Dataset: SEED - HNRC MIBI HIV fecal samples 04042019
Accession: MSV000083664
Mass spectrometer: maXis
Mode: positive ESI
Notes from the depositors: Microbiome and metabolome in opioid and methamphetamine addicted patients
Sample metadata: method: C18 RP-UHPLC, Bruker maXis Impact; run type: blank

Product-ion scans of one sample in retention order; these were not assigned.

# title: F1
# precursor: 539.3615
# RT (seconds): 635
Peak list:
537.3331 : 100
282.2769 : 40
281.2904 : 10
299.3040 : 8
283.2781 : 7
133.0846 : 4
299.0565 : 3
281.0510 : 2
121.0638 : 2
177.1128 : 2
180.8771 : 2
537.5239 : 2
233.1861 : 2
97.0597 : 2
221.1110 : 1
300.0517 : 1
284.2903 : 1
120.0505 : 1
211.1407 : 1
165.0907 : 1
381.2961 : 1
199.0920 : 1
123.0413 : 1
147.0770 : 1
284.9955 : 1
344.9740 : 1
361.2325 : 1

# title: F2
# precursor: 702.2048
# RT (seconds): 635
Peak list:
355.0660 : 100
359.0270 : 42
223.0632 : 35
299.0595 : 29
356.0663 : 26
371.0936 : 25
285.0046 : 24
357.0603 : 19
429.0847 : 17
300.0591 : 15
133.0838 : 14
360.0260 : 14
336.0420 : 13
225.0396 : 13
266.9984 : 12
281.0473 : 12
225.0611 : 11
286.0077 : 10
297.0887 : 9
149.0432 : 9
343.0063 : 9
431.0867 : 8
445.1228 : 7
374.0704 : 7
73.0466 : 7
341.0085 : 7
373.0764 : 7
283.0463 : 6
358.0594 : 6
430.0863 : 6
119.0844 : 5
254.2092 : 5
372.1050 : 5
385.0277 : 5
268.9958 : 5
329.9743 : 5

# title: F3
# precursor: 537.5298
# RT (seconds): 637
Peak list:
282.2766 : 100
281.2917 : 23
299.3014 : 18
133.0854 : 16
283.2765 : 11
89.0590 : 9
278.2170 : 8
177.1143 : 7
209.1149 : 6
281.0482 : 6
299.0573 : 6
537.5242 : 5
121.0616 : 5
233.1913 : 5
279.2170 : 5
149.0975 : 4
426.7953 : 4
123.0395 : 4
90.0616 : 4
215.0889 : 4
363.7825 : 4
300.0630 : 4
318.7773 : 4
234.1915 : 3
280.2659 : 3
123.0676 : 3
235.1987 : 3
415.0550 : 3
175.0949 : 3
167.0562 : 3
300.3057 : 3
171.0979 : 3
323.2383 : 3
365.7848 : 3
155.0644 : 3
453.7854 : 3

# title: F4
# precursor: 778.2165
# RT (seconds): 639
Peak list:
355.0670 : 100
299.0600 : 42
371.0983 : 41
359.0257 : 39
356.0679 : 37
223.0626 : 35
281.0487 : 33
429.0862 : 30
285.0056 : 23
149.0432 : 19
372.0956 : 19
357.0612 : 19
445.1170 : 16
341.0148 : 15
225.0431 : 12
430.0852 : 12
300.0601 : 11
297.0801 : 10
283.0456 : 10
361.0216 : 10
360.0250 : 10
301.0497 : 9
224.0647 : 9
303.0174 : 9
373.0848 : 8
431.0807 : 8
167.0564 : 8
266.9951 : 7
342.0156 : 7
286.0089 : 7
350.9529 : 7
298.0797 : 6
287.0088 : 6
446.1230 : 6
447.1116 : 6
774.4348 : 6

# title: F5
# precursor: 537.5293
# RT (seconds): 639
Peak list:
282.2767 : 100
299.3038 : 27
283.2780 : 20
281.2886 : 14
279.2260 : 7
278.2172 : 7
133.0859 : 6
134.0891 : 6
177.1116 : 6
300.3101 : 6
233.1841 : 5
234.1899 : 5
193.0844 : 5
517.3633 : 5
149.0940 : 5
284.2832 : 4
165.0855 : 4
381.7922 : 4
137.0600 : 4
235.1974 : 4
210.1138 : 4
277.2159 : 3
159.1009 : 3
125.0586 : 3
123.0731 : 3
89.0586 : 3
405.2296 : 3
219.0680 : 3
121.0635 : 3
318.7921 : 3
363.7858 : 3
122.0694 : 3

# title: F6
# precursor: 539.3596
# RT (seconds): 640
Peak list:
537.3340 : 100
282.2770 : 49
283.2849 : 9
299.3042 : 8
281.2915 : 6
133.0844 : 3
300.3064 : 3
121.0635 : 3
537.5267 : 2
299.0562 : 2
537.2672 : 2
287.1435 : 1
135.0873 : 1
284.2829 : 1
281.0484 : 1
165.0849 : 1
327.0609 : 1
301.0638 : 1
537.4651 : 1
309.1619 : 1
149.0189 : 1
425.2340 : 1

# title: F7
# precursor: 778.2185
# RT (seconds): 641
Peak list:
355.0631 : 100
356.0675 : 48
371.0964 : 37
223.0616 : 25
359.0230 : 23
429.0881 : 23
299.0597 : 22
285.0066 : 22
341.0130 : 19
357.0663 : 17
297.0782 : 16
430.0824 : 16
298.0837 : 13
361.0210 : 12
224.0642 : 11
225.0444 : 11
281.0484 : 11
372.0953 : 10
167.0541 : 9
360.0251 : 9
352.9492 : 9
244.9500 : 8
300.0663 : 8
445.1170 : 8
287.0020 : 8
157.0848 : 7
503.1051 : 7
342.0078 : 6
775.4399 : 6
301.0558 : 6
343.0060 : 6
149.0421 : 6
358.0668 : 5
415.0333 : 5
207.0328 : 5
446.1135 : 5

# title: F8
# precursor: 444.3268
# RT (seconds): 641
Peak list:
121.0634 : 100
233.1878 : 90
315.1767 : 87
165.0889 : 82
277.2129 : 48
133.0845 : 42
89.0591 : 41
147.0786 : 28
209.1154 : 25
234.1913 : 19
316.1795 : 13
149.0939 : 10
122.0663 : 9
227.1213 : 8
278.2158 : 8
177.1113 : 7
119.0482 : 6
427.3030 : 6
163.1128 : 4
428.3055 : 4
135.0799 : 4
87.0433 : 4
191.1062 : 4
149.1321 : 4
271.1570 : 4
119.0827 : 4
210.1176 : 3
317.1874 : 3
91.0535 : 3
181.0852 : 3
166.0949 : 3
103.0524 : 3
192.9419 : 3
139.0778 : 3
148.0835 : 3
169.0857 : 3

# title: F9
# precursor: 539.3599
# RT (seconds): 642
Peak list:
537.3334 : 100
282.2766 : 40
299.3031 : 12
281.2916 : 8
283.2772 : 7
300.3060 : 3
89.0599 : 2
179.1053 : 2
133.0833 : 2
223.0634 : 2
537.2569 : 2
223.0938 : 2
319.7906 : 1
537.4932 : 1
221.1331 : 1
299.0618 : 1
435.2053 : 1
254.2473 : 1
295.1167 : 1
526.8285 : 1

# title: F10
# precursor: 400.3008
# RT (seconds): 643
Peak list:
121.0633 : 100
165.0889 : 60
271.1520 : 48
133.0845 : 35
233.1877 : 29
89.0588 : 25
277.2143 : 15
147.0765 : 14
122.0674 : 13
177.1127 : 10
209.1136 : 9
273.1545 : 9
166.0886 : 9
60.0565 : 8
95.0514 : 7
149.0942 : 7
227.1248 : 7
91.0532 : 5
178.1159 : 5
150.0667 : 5
103.0513 : 4
163.1131 : 4

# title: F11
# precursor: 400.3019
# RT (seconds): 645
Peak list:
121.0641 : 100
271.1521 : 54
165.0887 : 53
233.1877 : 26
133.0846 : 22
147.0774 : 17
209.1140 : 16
89.0582 : 14
277.2092 : 12
122.0668 : 12
103.0537 : 9
93.0685 : 8
109.0631 : 6
177.1098 : 6
272.1561 : 5
111.0804 : 5
150.0667 : 5
234.1919 : 5
163.1063 : 5
278.2175 : 4
183.0956 : 4
227.1263 : 4

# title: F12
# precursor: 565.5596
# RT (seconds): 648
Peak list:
282.2764 : 100
310.3070 : 73
327.3352 : 39
309.3254 : 27
281.2946 : 22
299.3058 : 21
311.3080 : 14
565.5569 : 13
300.3039 : 10
283.2780 : 7
284.2825 : 6
282.2413 : 5
238.0783 : 5
312.3232 : 4
223.0625 : 4
281.0481 : 4
133.0858 : 4
371.1050 : 4
335.0049 : 4
309.2606 : 4

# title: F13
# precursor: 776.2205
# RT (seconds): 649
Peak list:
355.0667 : 100
299.0588 : 38
223.0624 : 35
357.0612 : 30
773.4290 : 29
429.0819 : 21
359.0271 : 19
371.0915 : 19
285.0069 : 17
149.0435 : 16
225.0378 : 15
774.4485 : 14
356.0681 : 12
430.0852 : 12
224.0637 : 11
373.0883 : 11
360.0245 : 11
445.1153 : 10
267.0020 : 10
282.0513 : 9
431.0838 : 9
403.9602 : 9
503.1043 : 9
300.0566 : 8
281.0498 : 8
239.9932 : 8
87.0422 : 8
402.9969 : 7
73.0455 : 7
167.0540 : 7
221.0815 : 6
341.0121 : 6
281.1256 : 6
400.9887 : 6
157.0847 : 6
361.0255 : 6

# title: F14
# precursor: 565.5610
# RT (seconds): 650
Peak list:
310.3087 : 100
282.2766 : 92
311.3101 : 27
299.3018 : 25
281.2947 : 24
327.3351 : 21
309.3230 : 15
283.2772 : 15
284.2871 : 9
565.5637 : 7
300.3049 : 7
355.0701 : 6
149.0443 : 6
437.1887 : 6
162.8960 : 5
109.0978 : 5
128.1117 : 5
60.0524 : 5
549.5431 : 4
102.0656 : 4

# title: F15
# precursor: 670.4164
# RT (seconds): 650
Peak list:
670.4149 : 100
277.2128 : 7
622.0280 : 6
119.0872 : 5
279.2174 : 5
183.0999 : 5
177.1054 : 4
234.1928 : 4
650.4454 : 4
668.2335 : 3

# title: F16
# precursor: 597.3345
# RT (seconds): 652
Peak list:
597.3325 : 100
311.3102 : 21
133.0841 : 7
209.0737 : 6
281.0493 : 5

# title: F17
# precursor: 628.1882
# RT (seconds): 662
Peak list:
625.3865 : 100
355.0669 : 41
626.3885 : 40
356.0681 : 23
223.0624 : 22
285.0077 : 18
299.0604 : 15
371.0946 : 11
357.0668 : 10
225.0409 : 8
359.0257 : 7
300.0613 : 7
281.0459 : 6
286.0103 : 5
266.9986 : 5
429.0813 : 5
149.0453 : 5
372.0938 : 5
430.0826 : 4
341.0141 : 3
207.0283 : 3
303.0138 : 3
431.0814 : 3
343.0130 : 3
226.0464 : 3
224.0625 : 3
304.0296 : 3
167.0538 : 3
267.9929 : 3
361.0245 : 2
625.0314 : 2
268.9725 : 2
297.0781 : 2
73.0452 : 2
373.0951 : 2
374.0861 : 2

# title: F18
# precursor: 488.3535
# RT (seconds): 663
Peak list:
233.1881 : 100
277.2140 : 87
165.0894 : 82
121.0637 : 81
133.0845 : 62
359.2037 : 59
89.0591 : 44
209.1151 : 28
147.0783 : 26
177.1107 : 23
234.1916 : 20
278.2172 : 19
471.3231 : 15
360.2065 : 15
149.0952 : 9
166.0942 : 9
472.3296 : 8
134.0885 : 8
321.2389 : 7
93.0693 : 6
210.1188 : 5
315.1792 : 5
271.1516 : 5
122.0670 : 5
148.0823 : 5
259.2043 : 4
119.0857 : 4
118.0795 : 4
191.1022 : 4
221.1373 : 3
163.1108 : 3
119.0485 : 3
87.0461 : 3
149.1312 : 3
253.1420 : 3
361.2102 : 3

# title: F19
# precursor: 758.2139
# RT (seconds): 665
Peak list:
299.0603 : 100
355.0667 : 36
281.0517 : 32
149.0436 : 29
221.0864 : 28
359.0245 : 28
239.0930 : 28
225.0420 : 27
429.0894 : 27
300.0602 : 25
503.1088 : 25
167.0542 : 22
382.0699 : 21
384.0623 : 21
361.0239 : 18
329.0662 : 18
341.0111 : 18
415.0362 : 18
221.0565 : 16
301.0564 : 16
385.0261 : 14
344.9698 : 14
380.0692 : 13
417.0279 : 12
356.0674 : 12
754.5165 : 11
330.0213 : 11
222.0868 : 10
147.0659 : 10
207.0321 : 10
358.9888 : 10
435.0655 : 10
226.0150 : 9
283.0493 : 9
360.0248 : 9
135.0905 : 9

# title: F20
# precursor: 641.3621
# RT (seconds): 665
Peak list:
641.3596 : 100
355.0667 : 22
237.0773 : 15
581.3560 : 12
299.0551 : 11
356.0639 : 7
225.1104 : 6
429.0830 : 6
225.0444 : 6
360.0308 : 6
357.0748 : 6
167.0553 : 6
247.1242 : 6
519.2567 : 5
224.0644 : 5
359.0194 : 5
285.0054 : 5

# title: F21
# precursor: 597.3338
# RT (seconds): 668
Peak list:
597.3359 : 100
310.3136 : 13
595.2694 : 10
123.1162 : 6
337.1925 : 5
537.3356 : 5

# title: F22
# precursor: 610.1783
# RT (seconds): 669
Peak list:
355.0688 : 100
356.0685 : 47
299.0606 : 46
239.0921 : 42
357.0711 : 24
221.0815 : 22
281.0475 : 18
167.0542 : 18
285.0095 : 17
149.0438 : 17
240.0928 : 13
400.9792 : 13
266.9962 : 12
286.0039 : 11
418.9910 : 11
73.0470 : 9
241.0928 : 8
268.9982 : 7
416.0391 : 7
222.0770 : 7
415.0316 : 7
113.0583 : 6
268.9797 : 6
150.0430 : 5
300.0566 : 5
490.0543 : 5
491.0432 : 5
91.0597 : 5
123.0395 : 5
341.0204 : 5
147.0604 : 5
374.0754 : 5
233.1139 : 4
301.0572 : 4
358.0657 : 4
360.1303 : 4

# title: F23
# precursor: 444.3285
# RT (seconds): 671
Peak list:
121.0638 : 100
165.0891 : 76
233.1883 : 69
315.1773 : 62
133.0849 : 59
277.2144 : 42
209.1147 : 34
89.0592 : 33
147.0792 : 26
316.1812 : 16
166.0925 : 14
177.1107 : 12
149.0970 : 9
427.2973 : 9
93.0695 : 9
278.2174 : 9
122.0664 : 8
227.1275 : 7
221.1382 : 6
234.1957 : 5
210.1185 : 5
253.1421 : 5
163.1115 : 4
149.1354 : 4
119.0854 : 4
211.1471 : 3
107.0837 : 3
429.3067 : 3
148.0840 : 3
271.1511 : 3
135.0804 : 3
135.1132 : 3
90.0609 : 3
107.0486 : 3
83.0460 : 3
87.0440 : 3

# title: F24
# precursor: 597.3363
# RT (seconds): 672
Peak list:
597.3357 : 100
310.3072 : 15
538.3400 : 10
537.3339 : 9
595.2838 : 8
97.0998 : 5

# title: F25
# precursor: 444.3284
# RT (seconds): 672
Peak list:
121.0639 : 100
315.1780 : 81
233.1865 : 61
165.0901 : 55
133.0855 : 47
277.2137 : 28
89.0589 : 27
177.1094 : 18
209.1156 : 18
147.0785 : 17
316.1823 : 12
234.1900 : 12
271.1507 : 11
122.0671 : 11
166.0932 : 9
93.0682 : 9
427.2982 : 8
227.1243 : 8
149.0923 : 6
278.2184 : 5
163.1080 : 5
135.0794 : 5
118.0793 : 4
210.1170 : 4
119.0478 : 3
211.1196 : 3
428.3051 : 3
167.1042 : 3
159.1187 : 3
121.1016 : 3
134.0917 : 3
91.0542 : 3
107.0859 : 3
157.1014 : 3
107.0485 : 3
90.0634 : 3

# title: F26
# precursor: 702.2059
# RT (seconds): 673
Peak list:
355.0681 : 100
223.0621 : 44
299.0595 : 33
359.0264 : 32
429.0826 : 32
371.0996 : 31
356.0665 : 24
285.0078 : 24
430.0862 : 20
360.0247 : 20
431.0875 : 18
224.0647 : 17
225.0426 : 17
281.0492 : 16
300.0628 : 16
267.0054 : 12
361.0284 : 12
625.4010 : 10
357.0685 : 10
123.0766 : 9
373.0961 : 9
297.0756 : 9
237.1092 : 8
286.0051 : 8
341.0135 : 8
437.1826 : 7
133.0882 : 7
207.0326 : 7
226.0401 : 6
353.2664 : 6
282.0518 : 6
297.1270 : 6
239.0863 : 6
372.1012 : 6
445.1156 : 6
700.6592 : 6

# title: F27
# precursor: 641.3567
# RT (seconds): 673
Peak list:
641.3609 : 100
237.0775 : 23
581.3638 : 16
355.0613 : 13
359.0295 : 13
372.0977 : 9
299.0580 : 8
341.0167 : 6
300.0610 : 6
282.0497 : 6
356.0605 : 5
115.0756 : 5
281.1404 : 5
223.0569 : 5
309.3141 : 5
429.0972 : 5

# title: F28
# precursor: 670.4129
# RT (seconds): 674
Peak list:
670.4167 : 100
133.0860 : 14
234.1902 : 9
119.0859 : 7
622.0240 : 6
165.0927 : 5
209.0809 : 5
260.2019 : 4
89.0581 : 4
278.2208 : 4
227.1967 : 3
623.0248 : 3

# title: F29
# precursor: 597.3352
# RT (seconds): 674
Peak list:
597.3320 : 100
310.3120 : 25
311.3110 : 10
537.3371 : 8
328.3397 : 7
311.0939 : 6
327.3248 : 5
229.1603 : 5

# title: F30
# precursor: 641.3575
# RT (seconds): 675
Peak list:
641.3576 : 100
355.0676 : 21
237.0749 : 19
581.3525 : 10
225.0388 : 9
225.0764 : 7
211.0934 : 7
223.0660 : 7
341.0096 : 6
297.0826 : 6
299.0594 : 6
372.1035 : 5
285.0078 : 5
357.0582 : 5
253.1001 : 5
373.0786 : 5
356.0655 : 4
